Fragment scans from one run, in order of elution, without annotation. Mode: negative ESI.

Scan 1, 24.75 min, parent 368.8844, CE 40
mz:57.891 int:73
mz:115.006 int:70
mz:226.261 int:92
mz:279.338 int:100

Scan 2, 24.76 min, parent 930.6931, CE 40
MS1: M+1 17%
mz:157.128 int:65
mz:187.009 int:54
mz:242.901 int:46
mz:691.607 int:66
mz:711.547 int:100
mz:905.089 int:68

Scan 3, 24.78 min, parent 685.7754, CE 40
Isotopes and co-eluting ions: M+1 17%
mz:88.055 int:9
mz:111.972 int:9
mz:216.039 int:100
mz:423.988 int:11
mz:454.044 int:11
mz:525.226 int:10
mz:579.442 int:10

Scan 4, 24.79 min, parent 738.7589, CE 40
mz:66.535 int:5
mz:80.412 int:5
mz:84.647 int:5
mz:84.808 int:5
mz:86.175 int:5
mz:93.370 int:6
mz:100.564 int:6
mz:214.769 int:100
mz:226.278 int:6
mz:279.361 int:6
mz:628.563 int:7

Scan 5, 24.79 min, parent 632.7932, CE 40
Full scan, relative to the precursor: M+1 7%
mz:126.075 int:11
mz:133.891 int:13
mz:215.171 int:100
mz:215.198 int:75
mz:217.031 int:13
mz:530.247 int:16
mz:565.490 int:14

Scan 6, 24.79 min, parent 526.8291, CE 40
mz:117.099 int:8
mz:147.148 int:7
mz:157.125 int:8
mz:215.179 int:100
mz:279.341 int:7

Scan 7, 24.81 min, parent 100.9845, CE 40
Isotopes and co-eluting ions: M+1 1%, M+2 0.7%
mz:56.995 int:100
mz:60.992 int:47

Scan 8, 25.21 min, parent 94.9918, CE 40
mz:76.969 int:100
mz:94.992 int:27

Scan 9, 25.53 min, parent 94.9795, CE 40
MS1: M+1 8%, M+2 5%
mz:58.971 int:3
mz:76.969 int:100
mz:94.980 int:49

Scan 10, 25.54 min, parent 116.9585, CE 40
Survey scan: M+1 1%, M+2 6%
mz:60.992 int:100
mz:96.681 int:28
mz:101.397 int:28

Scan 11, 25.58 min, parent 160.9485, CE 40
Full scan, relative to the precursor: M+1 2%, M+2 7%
mz:52.045 int:23
mz:60.992 int:100
mz:72.969 int:38
mz:94.104 int:26
mz:116.074 int:28

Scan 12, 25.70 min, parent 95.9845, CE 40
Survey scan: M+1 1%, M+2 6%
mz:52.297 int:42
mz:77.968 int:100
mz:78.294 int:58
mz:79.282 int:45
mz:80.508 int:42

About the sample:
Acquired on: Thermo Q Exactive Orbitrap
Run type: medium control
Material: DMEM with 10% fetal bovine serum
Sample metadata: group: +DON; chromatography: HILIC; SeQuant ZIC-pHILIC 5um polymer, 150x2.1mm
Dataset: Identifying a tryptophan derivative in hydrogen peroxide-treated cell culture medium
